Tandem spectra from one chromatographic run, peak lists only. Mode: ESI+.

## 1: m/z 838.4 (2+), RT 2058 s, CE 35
Product m/z           Relative intensity
-------------------------------------------
440.1                 5.9
553.3                 10.3
571.2                 17.6
640.5                 9.0
658.3                 13.0
688.9                 4.7
807.2                 4.8
808.4                 4.2
819.3                 10.0
820.4                 20.4
824.8                 4.8
937.0                 4.3
1018.6                62.2
1041.3                5.9
1042.2                4.8
1105.7                100.0
1166.5                5.1
1218.6                4.0
1275.7                8.4
1442.7                4.6

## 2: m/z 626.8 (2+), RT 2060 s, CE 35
Product m/z           Relative intensity
-------------------------------------------
265.1                 15.5
288.1                 12.5
293.1                 19.5
301.2                 79.2
361.3                 12.6
364.1                 16.2
464.3                 28.0
504.1                 11.2
511.9                 11.4
527.3                 16.8
533.2                 24.1
562.5                 17.8
568.3                 15.3
598.3                 17.6
604.5                 17.0
607.8                 12.2
608.4                 91.7
609.4                 50.4
610.5                 17.2
611.5                 15.3
617.0                 42.3
618.2                 22.1
726.4                 41.9
728.4                 11.5
767.3                 16.2
789.2                 18.9
889.5                 40.7
890.5                 22.9
891.3                 11.4
892.5                 11.9
949.3                 12.2
952.4                 40.1
960.5                 100.0
961.6                 31.9
962.4                 16.9
963.6                 24.5

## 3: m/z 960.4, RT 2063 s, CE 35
Product m/z           Relative intensity
-------------------------------------------
283.2                 9.1
301.3                 100.0
350.2                 9.3
353.2                 6.4
381.2                 7.2
426.1                 7.0
446.4                 5.0
452.1                 4.8
464.3                 30.5
468.2                 16.6
469.2                 9.7
497.1                 33.5
513.3                 5.6
544.0                 5.5
587.5                 5.5
611.5                 51.8
614.6                 8.9
615.3                 17.3
632.4                 11.7
642.4                 4.2
659.8                 6.0
660.4                 27.2
726.4                 15.5
796.2                 4.3
814.4                 6.3
924.5                 4.1
925.6                 6.2
942.0                 12.8
942.7                 23.0

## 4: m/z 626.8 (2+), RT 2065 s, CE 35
Product m/z           Relative intensity
-------------------------------------------
260.2                 9.4
265.2                 12.5
293.2                 26.1
301.3                 57.5
343.3                 11.8
359.3                 15.6
360.3                 10.6
361.3                 13.0
364.2                 19.1
494.2                 10.6
498.5                 10.7
527.3                 9.9
533.0                 22.0
562.9                 11.2
581.3                 9.5
583.4                 9.5
590.2                 12.6
591.8                 13.4
598.6                 22.7
605.7                 13.3
608.4                 61.1
609.3                 46.0
617.0                 94.5
640.8                 9.8
726.5                 44.7
727.6                 10.9
889.6                 69.3
890.6                 18.4
892.6                 11.8
950.4                 19.0
952.5                 29.9
960.5                 100.0
961.5                 30.3
962.5                 56.3
963.4                 36.7
1130.5                10.6

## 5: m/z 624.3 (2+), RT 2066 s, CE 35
Product m/z           Relative intensity
-------------------------------------------
246.1                 13.4
260.3                 7.1
273.9                 8.0
288.2                 9.3
301.1                 31.5
345.3                 53.2
346.4                 5.3
359.2                 35.5
460.2                 8.1
464.4                 15.7
475.2                 6.6
480.0                 10.2
508.2                 14.4
559.4                 18.1
560.4                 5.6
578.2                 12.9
584.0                 5.3
587.1                 5.9
588.4                 7.2
595.3                 14.3
605.4                 50.2
606.4                 30.6
607.3                 11.3
608.9                 8.5
611.5                 21.8
614.2                 12.7
614.9                 18.2
615.8                 7.3
726.5                 16.2
782.4                 5.7
784.3                 7.6
889.6                 43.1
947.3                 25.6
960.4                 100.0
961.4                 5.7
1127.6                19.6

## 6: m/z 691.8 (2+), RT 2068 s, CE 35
Product m/z           Relative intensity
-------------------------------------------
272.2                 36.0
343.3                 50.0
399.2                 14.0
419.3                 8.3
456.5                 20.6
517.3                 8.4
534.3                 8.6
562.3                 21.2
571.4                 28.3
572.5                 9.0
592.5                 9.8
606.7                 8.2
631.3                 8.4
647.3                 8.1
649.3                 9.0
656.5                 16.3
659.8                 7.8
663.4                 11.2
673.6                 42.2
674.5                 45.8
675.5                 29.0
682.7                 23.5
734.5                 51.8
735.6                 12.1
821.5                 100.0
822.6                 25.8
927.5                 13.3
984.6                 67.9
985.6                 17.1
1022.5                12.8
1040.5                28.4
1093.5                21.4
1099.7                50.3
1100.8                12.6
1111.4                41.8
1112.5                12.6

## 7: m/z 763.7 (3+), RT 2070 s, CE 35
Product m/z           Relative intensity
-------------------------------------------
345.3                 9.4
458.3                 17.1
529.4                 34.9
625.5                 16.6
689.6                 9.5
692.5                 36.3
693.5                 11.9
698.2                 26.1
706.8                 20.8
707.5                 11.4
727.4                 18.2
752.3                 12.0
785.2                 24.6
790.7                 14.4
799.6                 21.4
820.6                 11.5
841.5                 33.0
842.2                 14.9
872.3                 17.9
877.6                 44.2
878.6                 10.8
881.0                 19.3
881.7                 14.8
907.7                 17.5
915.3                 16.7
916.8                 18.8
972.2                 14.3
973.1                 35.5
999.7                 11.7
1008.7                29.5
1020.5                9.1
1029.3                100.0
1040.7                27.8
1041.7                9.7
1058.4                47.0
1249.7                10.1

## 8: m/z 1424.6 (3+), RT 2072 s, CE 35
Product m/z           Relative intensity
-------------------------------------------
1134.7                4.1
1135.4                5.1
1230.5                28.2
1278.8                5.5
1326.9                9.7
1327.6                33.7
1480.0                4.7
1581.5                31.6
1582.3                8.5
1589.7                5.5
1590.3                6.3
1661.9                8.5
1662.8                100.0
1727.0                12.6
1727.8                6.3
1735.3                4.3
1807.4                9.1
1808.2                35.9
1809.0                5.6
1844.4                4.0
1845.4                11.3
1990.9                5.1

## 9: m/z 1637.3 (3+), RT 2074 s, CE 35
Product m/z           Relative intensity
-------------------------------------------
786.5                 14.3
806.4                 8.2
893.1                 5.6
1003.7                8.0
1035.5                26.7
1053.3                28.9
1072.6                12.1
1096.4                12.8
1126.4                14.2
1224.6                17.5
1234.0                7.8
1271.6                10.8
1300.6                5.7
1336.4                21.3
1346.2                5.6
1443.1                42.5
1444.2                6.9
1540.1                100.0
1565.0                6.2
1572.7                10.7
1602.0                16.8
1619.9                6.0
1682.6                16.6
1693.4                6.2
1717.4                15.3
1722.6                6.2
1754.2                12.3
1763.0                6.7
1811.9                6.2
1835.7                26.9
1836.3                25.0
1863.7                12.9
1952.7                5.7
1979.3                9.3
1982.1                42.9
1984.9                21.0

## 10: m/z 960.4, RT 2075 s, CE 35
Product m/z           Relative intensity
-------------------------------------------
283.2                 10.6
301.2                 100.0
350.2                 8.7
353.1                 4.9
381.1                 6.4
426.3                 7.2
446.2                 6.7
447.2                 4.5
464.4                 28.8
467.2                 4.8
468.3                 16.2
469.2                 7.9
497.2                 22.6
504.2                 4.0
544.2                 4.6
587.3                 12.2
611.4                 57.3
614.3                 9.8
615.3                 21.5
632.4                 17.4
642.3                 5.8
660.3                 38.4
726.5                 14.8
731.5                 4.8
757.0                 5.3
796.5                 5.9
814.4                 5.2
915.1                 5.4
925.5                 8.5
938.0                 4.0
941.8                 14.0
942.6                 33.0

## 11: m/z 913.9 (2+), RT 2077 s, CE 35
Product m/z           Relative intensity
-------------------------------------------
447.3                 21.2
633.4                 13.1
690.5                 39.6
691.4                 8.9
759.5                 4.6
777.5                 100.0
778.5                 25.6
806.2                 8.1
887.2                 4.2
890.6                 24.4
891.6                 12.0
895.7                 18.1
896.6                 30.1
979.3                 4.7
1003.6                8.7
1004.6                7.0
1014.6                4.5
1032.4                35.2
1033.5                11.3
1050.4                15.3
1051.4                5.4
1101.4                4.2
1119.3                10.2
1120.4                5.2
1137.5                6.3
1176.3                5.5
1362.5                11.9
1363.6                5.2
1380.6                9.3

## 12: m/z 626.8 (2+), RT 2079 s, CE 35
Product m/z           Relative intensity
-------------------------------------------
265.1                 17.5
293.1                 19.2
301.2                 37.9
359.2                 7.5
360.0                 7.4
364.2                 14.0
463.6                 7.9
464.3                 12.9
496.0                 7.3
513.2                 7.1
517.3                 6.9
527.1                 9.7
559.9                 7.3
579.3                 9.8
598.4                 10.5
604.4                 9.1
608.2                 42.2
609.4                 20.9
611.5                 27.8
612.6                 8.8
617.1                 19.6
717.7                 7.5
726.4                 35.3
739.2                 10.8
789.3                 12.5
830.7                 7.9
839.1                 17.9
874.2                 7.1
889.4                 43.5
890.5                 12.2
892.4                 14.1
952.2                 40.7
960.5                 100.0
961.5                 29.1
962.4                 12.5
963.5                 9.9

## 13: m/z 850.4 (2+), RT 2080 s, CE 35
Product m/z           Relative intensity
-------------------------------------------
299.1                 23.3
577.4                 28.6
579.2                 21.7
664.4                 40.6
692.4                 44.3
703.8                 26.2
711.6                 21.1
712.6                 23.1
716.4                 22.0
732.6                 23.6
742.4                 26.5
751.8                 22.0
760.1                 35.3
768.8                 36.1
769.5                 22.0
771.5                 18.0
785.2                 21.9
793.7                 18.0
819.2                 45.6
820.1                 18.8
821.4                 26.6
827.4                 59.2
828.2                 100.0
832.9                 97.7
833.7                 35.5
836.5                 66.1
837.1                 73.7
841.6                 51.7
879.5                 21.5
905.3                 18.0
984.7                 26.3
1008.5                21.8
1018.6                25.4
1147.6                19.8
1181.5                25.9
1310.6                26.2

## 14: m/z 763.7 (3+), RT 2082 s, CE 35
Product m/z           Relative intensity
-------------------------------------------
458.4                 19.4
529.4                 36.8
608.0                 24.0
616.7                 17.9
625.4                 24.3
664.1                 18.3
692.5                 57.1
698.1                 31.2
699.5                 25.8
707.0                 49.8
713.6                 41.5
714.6                 22.3
726.7                 20.7
727.7                 31.7
731.9                 15.0
745.4                 34.7
746.4                 43.9
752.3                 28.3
754.4                 25.1
755.2                 19.3
785.2                 26.6
799.5                 31.0
841.8                 71.6
872.3                 15.2
877.6                 55.6
881.0                 31.7
881.6                 17.3
907.8                 24.1
916.5                 28.8
972.5                 37.1
973.4                 16.4
1008.5                16.3
1020.8                17.4
1029.3                100.0
1040.7                32.8
1058.3                66.7

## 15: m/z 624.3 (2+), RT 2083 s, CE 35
Product m/z           Relative intensity
-------------------------------------------
260.1                 22.1
274.2                 7.5
288.1                 21.1
300.6                 6.2
301.3                 23.7
345.1                 46.1
359.2                 42.0
460.1                 7.7
464.2                 11.7
494.3                 8.2
508.2                 5.0
522.0                 7.7
559.5                 13.2
560.4                 6.0
578.4                 8.2
579.5                 9.4
580.5                 4.9
588.6                 8.1
589.3                 4.9
595.4                 15.3
596.5                 5.5
605.3                 27.0
606.3                 36.9
607.4                 6.1
609.7                 5.1
611.3                 5.5
614.2                 13.4
615.0                 23.5
679.1                 5.0
726.4                 17.2
784.1                 11.9
829.7                 5.1
889.5                 42.0
947.4                 32.5
960.5                 100.0
1127.5                12.1

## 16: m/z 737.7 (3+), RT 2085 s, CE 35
Product m/z           Relative intensity
-------------------------------------------
403.3                 56.0
496.4                 22.8
516.3                 26.2
538.0                 17.7
546.5                 19.0
560.9                 34.0
646.5                 17.6
663.5                 45.1
664.5                 16.9
667.6                 19.9
702.3                 21.9
711.0                 77.6
719.5                 19.4
720.5                 20.4
726.5                 49.8
766.7                 45.7
774.8                 33.1
791.0                 20.7
791.6                 32.3
839.8                 19.8
848.4                 30.9
878.5                 44.3
896.4                 65.2
897.1                 19.1
905.2                 100.0
962.2                 35.2
989.1                 46.0
991.6                 34.4
997.7                 57.1
1024.4                56.7
1025.2                22.4
1033.0                51.7
1033.7                49.5
1074.5                21.0
1091.6                36.8
1120.6                31.2

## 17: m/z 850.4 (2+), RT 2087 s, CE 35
Product m/z           Relative intensity
-------------------------------------------
579.3                 16.6
634.3                 24.1
664.3                 39.4
678.8                 17.8
692.3                 26.0
712.2                 16.0
716.3                 16.9
729.1                 15.2
742.4                 20.7
751.2                 16.3
759.7                 15.5
769.1                 16.6
779.2                 28.8
784.7                 16.3
786.1                 16.3
819.6                 37.5
821.5                 18.8
827.4                 57.7
828.2                 73.0
831.4                 43.8
832.3                 50.4
833.2                 100.0
836.8                 87.6
837.8                 27.3
841.2                 15.1
905.5                 22.9
928.2                 18.2
978.0                 15.0
978.9                 36.9
994.5                 16.1
1018.5                19.5
1123.6                17.4
1181.6                18.8
1310.7                17.5
1373.7                16.3
1457.5                19.6

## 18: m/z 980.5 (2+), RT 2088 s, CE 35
Product m/z           Relative intensity
-------------------------------------------
388.2                 6.5
397.1                 20.6
425.0                 7.8
528.1                 18.4
572.1                 8.9
580.9                 11.4
590.3                 10.8
603.4                 41.5
685.1                 12.5
700.5                 8.4
718.4                 17.0
800.5                 7.2
811.2                 34.7
828.4                 16.3
829.5                 21.6
843.5                 7.1
846.7                 20.7
866.6                 10.4
915.8                 5.8
939.2                 5.6
956.4                 8.6
957.6                 7.2
958.7                 8.0
961.4                 6.1
962.4                 29.7
963.4                 9.1
1014.6                6.2
1160.7                100.0
1161.8                13.3
1224.8                6.9
1242.6                8.1
1275.7                24.2
1276.7                6.9
1357.6                48.4
1358.7                8.6
1432.6                10.5

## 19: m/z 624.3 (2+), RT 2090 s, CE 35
Product m/z           Relative intensity
-------------------------------------------
246.1                 8.4
260.2                 17.6
274.1                 8.6
288.3                 14.4
301.3                 34.2
345.1                 37.7
350.2                 6.4
359.3                 49.3
464.4                 15.4
493.6                 5.6
509.5                 5.4
522.0                 6.3
559.5                 16.0
560.8                 11.6
579.3                 6.6
588.2                 7.6
593.5                 8.7
595.2                 6.4
605.3                 31.0
606.3                 36.1
607.1                 4.8
608.0                 6.2
611.3                 15.8
614.6                 27.3
615.5                 7.3
726.5                 19.0
784.3                 12.5
795.6                 27.2
797.0                 4.8
842.4                 6.8
885.1                 5.3
889.4                 61.0
929.4                 6.2
947.5                 35.9
960.5                 100.0
1127.5                7.0

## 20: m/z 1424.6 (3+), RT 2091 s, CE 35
Product m/z           Relative intensity
-------------------------------------------
657.1                 4.1
1135.6                11.3
1176.7                5.4
1230.7                28.2
1278.6                4.6
1327.1                22.8
1327.8                34.9
1397.0                4.9
1406.5                8.1
1581.8                27.8
1589.7                7.6
1660.9                5.6
1662.1                26.0
1662.9                100.0
1727.2                8.9
1734.7                4.3
1808.1                22.5
1808.8                17.9
1845.3                10.9
1990.8                4.4

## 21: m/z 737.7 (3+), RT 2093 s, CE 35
Product m/z           Relative intensity
-------------------------------------------
403.3                 60.3
496.2                 19.5
516.4                 36.0
546.7                 29.3
561.0                 51.3
589.5                 21.8
602.4                 19.4
611.2                 19.8
663.5                 49.4
702.5                 20.0
711.1                 83.0
720.5                 21.7
726.5                 56.2
766.7                 58.6
774.8                 20.4
775.5                 20.2
791.5                 53.5
839.9                 20.0
848.3                 28.9
849.0                 20.6
878.5                 50.5
896.0                 19.3
896.7                 55.6
905.3                 96.0
920.5                 23.6
953.8                 29.7
962.4                 49.8
989.1                 34.9
991.6                 35.4
997.8                 70.7
1024.8                67.6
1032.9                46.9
1033.6                100.0
1074.6                27.3
1091.6                32.3
1120.6                31.0

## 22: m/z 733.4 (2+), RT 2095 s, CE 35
Product m/z           Relative intensity
-------------------------------------------
301.1                 58.3
407.3                 12.0
464.3                 46.1
473.2                 8.7
495.3                 9.2
506.3                 10.2
522.3                 7.8
535.3                 7.8
549.4                 8.6
577.3                 34.5
585.3                 9.5
611.4                 29.2
626.4                 25.0
658.6                 10.0
663.4                 7.7
692.5                 11.2
693.2                 10.3
704.4                 10.1
711.7                 8.2
714.4                 15.5
715.4                 18.7
716.3                 12.5
717.5                 7.7
766.9                 13.6
855.5                 23.4
889.5                 86.2
897.2                 12.4
960.5                 69.3
974.6                 10.4
975.8                 9.7
984.4                 8.6
1002.5                24.8
1073.5                9.7
1147.5                8.8
1165.5                100.0
1224.5                14.5

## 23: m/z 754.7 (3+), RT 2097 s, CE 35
Product m/z           Relative intensity
-------------------------------------------
331.1                 57.3
444.3                 57.0
531.5                 91.4
615.6                 31.3
624.5                 34.9
644.5                 83.3
652.5                 29.7
672.5                 41.2
692.7                 31.4
710.3                 34.6
719.2                 35.9
726.0                 30.6
729.4                 29.5
731.8                 43.8
732.6                 38.7
734.6                 31.2
735.6                 46.2
736.3                 61.0
737.2                 98.8
737.8                 65.4
741.8                 63.2
742.9                 91.2
745.1                 75.5
746.4                 35.6
772.5                 73.8
805.9                 32.3
866.5                 32.6
885.7                 54.6
910.3                 35.0
957.8                 95.4
966.4                 36.1
968.5                 100.0
1015.5                30.4
1032.5                56.1
1044.6                77.0
1247.7                37.1

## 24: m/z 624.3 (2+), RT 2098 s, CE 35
Product m/z           Relative intensity
-------------------------------------------
260.0                 19.8
274.0                 7.3
288.1                 17.6
301.3                 35.2
345.3                 24.2
359.2                 45.4
459.7                 5.7
464.2                 8.9
480.2                 5.5
508.3                 10.5
550.1                 5.4
559.2                 5.8
560.3                 6.9
561.3                 6.5
578.3                 5.2
588.3                 5.5
595.3                 5.8
605.2                 21.4
606.2                 27.1
607.2                 8.6
608.2                 5.2
609.1                 5.3
611.4                 16.7
614.8                 20.4
615.8                 11.7
726.4                 18.9
742.1                 7.5
779.7                 6.5
795.8                 8.2
835.5                 7.1
885.2                 5.6
889.5                 50.7
942.3                 5.2
947.3                 31.6
960.5                 100.0
1127.5                13.8

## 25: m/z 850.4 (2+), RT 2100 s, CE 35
Product m/z           Relative intensity
-------------------------------------------
635.2                 10.5
664.4                 31.4
687.5                 10.1
692.4                 11.3
716.3                 12.3
733.4                 11.7
746.2                 10.0
751.7                 10.2
760.6                 11.7
768.9                 26.5
776.9                 22.1
779.4                 37.8
785.3                 11.1
786.3                 11.6
793.7                 18.0
811.0                 10.5
818.7                 15.4
819.6                 14.7
827.6                 54.0
828.5                 29.0
829.2                 13.1
832.3                 35.4
833.2                 100.0
834.3                 10.2
836.4                 49.1
837.2                 51.2
841.4                 24.2
842.1                 14.8
905.2                 14.4
984.4                 17.1
1018.1                11.4
1123.5                10.1
1181.6                11.6
1258.5                10.4
1310.8                12.7
1457.7                14.7

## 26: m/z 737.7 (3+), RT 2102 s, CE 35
Product m/z           Relative intensity
-------------------------------------------
403.3                 34.7
516.4                 26.5
546.6                 17.7
561.0                 33.0
589.5                 16.7
610.8                 12.9
663.4                 44.9
664.5                 16.9
667.8                 15.6
702.2                 19.5
711.2                 72.2
719.5                 20.0
720.6                 13.9
726.4                 64.5
766.7                 40.3
774.9                 24.3
791.5                 44.2
792.5                 20.2
840.3                 18.8
848.8                 41.5
878.5                 34.1
896.7                 47.3
905.3                 79.9
920.7                 13.6
962.2                 29.7
989.0                 16.2
991.7                 27.6
997.9                 52.5
1024.3                32.0
1025.1                25.5
1033.4                100.0
1034.4                24.2
1074.7                17.6
1091.5                31.5
1092.6                12.6
1120.6                21.5

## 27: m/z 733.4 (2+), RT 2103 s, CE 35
Product m/z           Relative intensity
-------------------------------------------
301.3                 58.4
407.3                 11.4
424.3                 8.8
446.4                 8.3
464.3                 46.2
495.3                 7.5
506.4                 16.9
561.1                 7.4
577.3                 44.9
611.4                 45.9
627.3                 8.4
658.5                 9.3
662.7                 10.5
663.5                 13.6
692.6                 12.2
702.6                 14.6
703.8                 7.7
704.5                 7.9
711.3                 17.8
714.8                 30.9
715.7                 18.4
767.1                 13.1
855.3                 22.8
889.4                 100.0
890.6                 8.3
896.9                 8.2
960.0                 12.6
960.6                 58.0
984.3                 11.5
1001.7                9.7
1002.6                27.5
1025.3                8.5
1073.5                10.5
1164.9                12.6
1165.6                62.5
1224.5                18.4

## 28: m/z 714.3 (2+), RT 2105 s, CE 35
Product m/z           Relative intensity
-------------------------------------------
274.2                 23.2
276.1                 9.1
359.2                 9.1
377.1                 15.6
402.9                 8.6
403.5                 19.0
522.2                 10.4
534.3                 100.0
540.1                 7.6
568.0                 8.7
571.3                 7.6
647.5                 49.0
650.3                 16.6
663.9                 7.7
668.4                 19.9
684.3                 9.3
695.4                 14.6
696.4                 39.0
697.3                 11.3
704.4                 10.8
705.3                 26.4
760.5                 43.5
763.3                 11.2
764.2                 14.5
781.4                 25.0
782.5                 7.8
876.4                 21.5
888.5                 40.8
894.5                 34.6
1007.3                16.6
1025.5                14.7
1051.6                30.4
1136.5                11.2
1152.8                19.5
1154.4                14.4
1253.5                21.1

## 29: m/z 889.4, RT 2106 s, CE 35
Product m/z           Relative intensity
-------------------------------------------
283.2                 8.9
301.2                 70.4
426.1                 9.3
464.3                 7.1
561.2                 7.4
589.3                 7.4
610.8                 6.1
611.4                 56.1
688.5                 4.1
760.8                 4.0
767.0                 4.8
774.6                 5.7
777.5                 12.3
802.8                 5.6
810.9                 5.3
815.7                 4.1
816.5                 5.3
827.6                 4.2
834.7                 13.0
846.6                 5.5
853.6                 10.5
858.4                 5.6
860.5                 5.5
861.7                 4.9
862.9                 8.0
866.7                 5.3
869.3                 5.7
870.6                 58.9
871.6                 100.0
872.6                 19.1
873.5                 10.8
876.8                 5.5
879.4                 6.9
880.3                 6.5

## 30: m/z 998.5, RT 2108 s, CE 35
Product m/z           Relative intensity
-------------------------------------------
493.2                 10.4
513.4                 10.5
554.4                 54.6
561.9                 10.4
572.1                 9.8
589.6                 22.3
590.4                 14.5
608.3                 37.1
703.4                 41.4
721.4                 77.0
737.4                 10.0
770.5                 15.8
821.1                 13.1
834.3                 18.3
852.4                 28.4
869.8                 17.7
870.6                 17.8
875.8                 10.5
877.3                 12.3
882.9                 10.5
883.5                 68.5
922.6                 15.5
924.8                 24.3
939.3                 16.6
944.6                 13.1
949.0                 13.1
951.8                 10.5
954.7                 14.2
962.2                 18.6
962.9                 15.1
965.9                 18.5
975.9                 14.0
979.7                 67.8
980.7                 100.0
981.8                 47.0
983.3                 19.6

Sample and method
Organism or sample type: Homo sapiens
Instrument: Thermo LTQ XL
Study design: In-gel proteomic characterization of pooled exercise-induced sweat to deepen coverage of the sweat protein content. Pooled sweat was separated on two SDS-PAGE gels with different loading (peptide-based vs protein-based), and gel slices were analysed.
Preparation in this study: Sweat pooled, frozen, lyophilized; SDS-PAGE in 2 gels (175 ug peptides or 2 ug protein), slices excised, in-gel digested, reversed-phase nanoLC-MS/MS (Easy-Spray PepMap) on LTQ XL.
Treatment: exercise on treadmill
Fraction: gel slice E
Method: gel loaded with 2ug_Protein
Material: sweat
Title: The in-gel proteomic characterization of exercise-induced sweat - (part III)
